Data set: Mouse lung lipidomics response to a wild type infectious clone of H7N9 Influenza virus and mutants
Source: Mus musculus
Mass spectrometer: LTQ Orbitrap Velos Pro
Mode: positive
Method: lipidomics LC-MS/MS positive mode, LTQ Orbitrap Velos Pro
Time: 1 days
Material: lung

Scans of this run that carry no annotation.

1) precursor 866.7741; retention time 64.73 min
strong (>30%): 803.7147 575.5257 549.5259 547.5096
medium (5-30%): 848.8116 725.6847 613.5408 611.4916 585.4691 577.5530 565.5229 551.5571 548.8425 523.5029 521.5197 183.9660
weak (<5%): 597.5872 550.4725

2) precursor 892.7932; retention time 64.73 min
strong (>30%): 829.8218 575.5662 573.5585 549.5372 547.5280
medium (5-30%): 874.7346 847.8613 828.9363 811.7507 639.5386 637.5453 613.5321 611.5889 601.5853 597.6471 591.5688 319.2186
weak (<5%): 577.5411

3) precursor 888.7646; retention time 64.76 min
strong (>30%): 853.8307 843.6659 601.5647 591.5519 589.5403
medium (5-30%): 888.7690 871.8110 870.8745 829.6395 825.8315 617.5563 615.5452 590.5157 587.5219 575.5292 573.5783 563.5388 561.5563

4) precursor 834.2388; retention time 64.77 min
strong (>30%): 357.0739 356.0933 355.0792 281.0454
medium (5-30%): 817.8823 817.0894 589.6124 575.5872 561.5733 547.5211 535.4872 505.1740 504.1143 503.0775 431.1095 283.0427 282.0671 266.9545

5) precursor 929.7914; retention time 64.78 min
strong (>30%): 912.8132 911.8492 884.7863 647.5913
medium (5-30%): 897.8105 894.6613 883.9109 871.7930 869.7466 866.8557 815.7207 743.5372 649.5508 645.5343 630.6591 604.4344 602.4883 601.6268

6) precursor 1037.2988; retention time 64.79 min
strong (>30%): 1019.9790 727.4961 431.3383 430.2922 412.3842 402.2780 384.2870
medium (5-30%): 1021.0441 1019.0675 977.8962 756.5712 755.5714 729.6293 728.6538 428.2710 413.3807 403.2829 304.2992

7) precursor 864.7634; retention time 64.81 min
strong (>30%): 681.5779 609.4553 551.4979 549.4792 317.2081 184.0730 146.9819
medium (5-30%): 779.5193 638.2320 592.4998 575.5052 548.8853 471.3662 444.0220 345.1321 238.2562 135.1173

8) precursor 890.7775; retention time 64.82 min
strong (>30%): 827.7515
medium (5-30%): 872.7622 845.5968 603.6398 591.5727 589.5566 577.5905 575.6255 573.5007 571.5889 549.5518
weak (<5%): 873.8224 855.7655 809.7305 637.6533 602.6238 590.5994 545.5674

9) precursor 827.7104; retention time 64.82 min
strong (>30%): 184.0735
medium (5-30%): 827.7141 571.4733 515.4472 497.4363 313.2743 95.0858
weak (<5%): 809.7020 589.4832 479.4250 261.2217 259.2063 233.1905 135.1170 125.0000 123.1170 121.1014 109.1015

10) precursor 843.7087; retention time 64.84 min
strong (>30%): 843.7043 184.0734
medium (5-30%): 615.4949 589.4810 587.4648 549.4874 295.2249 185.0772 124.9999 95.0858
weak (<5%): 571.4708 561.4493 311.2585 275.2009 135.1170 121.1013 109.1014 97.1014

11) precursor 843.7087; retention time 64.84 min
strong (>30%): 615.5115 589.4931 587.4941
medium (5-30%): 825.7736 571.4857 561.4840 551.5094 549.4943 184.0022
weak (<5%): 588.5077 586.6031 295.1417

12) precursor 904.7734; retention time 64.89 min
strong (>30%): 888.8007 887.9034 842.7542 623.4913
medium (5-30%): 887.2369 870.8643 823.7506 774.7411 649.6158 632.6483 625.5992 606.6200 605.5825 604.5880 586.4902 578.5704 577.6439 575.6512

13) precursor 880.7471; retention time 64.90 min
strong (>30%): 862.7703 598.5063 597.5335
medium (5-30%): 861.7667 796.6636 782.6757 781.6848 768.6539 767.6718 754.6519 614.4918 600.5363 599.4996 579.5059 541.4989 524.4799 523.4868 339.2642

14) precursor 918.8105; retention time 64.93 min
strong (>30%): 918.8047 855.7759 575.5464
medium (5-30%): 900.8284 837.7983 617.5790 601.5505 599.5685 573.4963
weak (<5%): 873.7327 638.5621 637.5372 619.5631 603.6040 593.5530 591.5178

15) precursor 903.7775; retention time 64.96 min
strong (>30%): 886.7642 885.8070 867.7267 858.8271 647.5701 630.5533 621.4800 604.5706 603.5190 602.5333 573.5123
medium (5-30%): 868.8149 843.7576 840.6793 623.6409 601.5775 576.5093 575.5968

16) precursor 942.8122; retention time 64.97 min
strong (>30%): 879.8036
medium (5-30%): 924.8793 843.8348 597.5621
weak (<5%): 897.8221 880.5974 660.5851 615.6329 601.6077 599.6403 575.6049

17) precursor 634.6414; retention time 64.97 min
strong (>30%): 616.6389 615.7327 265.2684 264.2885
medium (5-30%): 604.7017 603.7255 369.4009 283.2872 282.2859 266.2720
weak (<5%): 617.2795 614.8755 368.4031 268.3036

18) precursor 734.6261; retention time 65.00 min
strong (>30%): 717.6362 629.6023 601.5892 437.4138 435.3805 407.3777 184.0404
medium (5-30%): 699.6512 573.5486 547.5172 461.3947 439.4129 433.3768 411.3325 409.3813 261.2241
weak (<5%): 575.6239 489.4393

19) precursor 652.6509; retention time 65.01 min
strong (>30%): 642.4661 493.0070 446.2881 395.1367 354.1882 348.7351 311.2947 297.2789 265.2720 264.2716 203.8262 189.1275 143.1071 137.1480 130.1172 115.8728 100.1121

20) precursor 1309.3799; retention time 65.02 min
strong (>30%): 1261.3004
medium (5-30%): 1292.5095 1274.6639 1259.9750 1259.1589 1245.4075 1219.7512 1211.4950 804.4226 579.3052 578.3549 504.9846 504.1414 479.4454 429.2578 356.9125 354.9091 340.9805

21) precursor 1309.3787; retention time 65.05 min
strong (>30%): 1260.4673 1259.8623 1259.1387
medium (5-30%): 1291.1425 1274.5940 1248.3896 1244.2737 1195.1855 520.0194 504.0673 503.2005 429.2493 355.1320 341.8702
weak (<5%): 356.3058 343.1337 325.0977 282.0744

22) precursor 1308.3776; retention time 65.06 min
strong (>30%): 1259.2751
medium (5-30%): 1273.5166 844.3103 503.4139 429.9863 429.1408 371.1371 355.0788 281.0796
weak (<5%): 1290.1873 1256.9474 1243.6497 1230.0514 1056.5150 940.2910 813.8420 799.4309 519.1621

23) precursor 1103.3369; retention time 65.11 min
strong (>30%): 238.0795 237.0789
medium (5-30%): 311.0994 239.0761 223.0637
weak (<5%): 1020.3469 841.6250 640.6201 566.6791 510.8972 495.1617 407.2647 268.2469 225.0506 224.0621 163.0612 149.0448 110.1354

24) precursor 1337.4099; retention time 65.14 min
strong (>30%): 1261.4207 505.1422 431.1509 429.0524 356.9068 356.1139 355.0459
medium (5-30%): 1275.0620 1260.4153 1259.7565 1245.3022 1099.8250 1041.2375 577.2732 516.3506 503.3270 445.1560 327.9985

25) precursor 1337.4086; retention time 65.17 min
strong (>30%): 1274.5680 1273.8701 1260.3243 503.2710 429.1623 356.0870 355.0629
medium (5-30%): 1218.7574 1052.4995 1038.3086 577.1761 504.1709 431.0110 429.9960 342.1687 326.0826 281.0822 266.9326

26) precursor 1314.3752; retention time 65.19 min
strong (>30%): 1314.3925
medium (5-30%): 1265.4144
weak (<5%): 1279.4377 1264.6809 1254.2380 1067.8895 1057.3677 803.3640 757.5505 618.5739 503.2282 476.1259 359.2571 356.1027

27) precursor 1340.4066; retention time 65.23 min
strong (>30%): 1277.3965 1263.4045 505.3359 429.2089 357.1039 355.0673
medium (5-30%): 1262.6740 577.1859 521.2496 519.2700 506.2972 432.2374 431.2792 416.1758 342.9887 325.0231 283.1210 271.0370

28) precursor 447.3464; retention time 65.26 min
strong (>30%): 289.0807 141.0549
medium (5-30%): 431.0553 307.1681 99.1228
weak (<5%): 148.9778

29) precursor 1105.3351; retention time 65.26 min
strong (>30%): 239.0759 238.0795 237.0793
medium (5-30%): 312.0976 240.0774 163.0611
weak (<5%): 986.8795 956.3382 562.3686 547.4461 431.9411 324.0318 308.7463 286.6959 225.0616 223.0657 216.1911 175.8987

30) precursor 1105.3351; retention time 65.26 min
strong (>30%): 1056.2634
medium (5-30%): 1055.6450
weak (<5%): 1054.6993 239.0555 237.0126
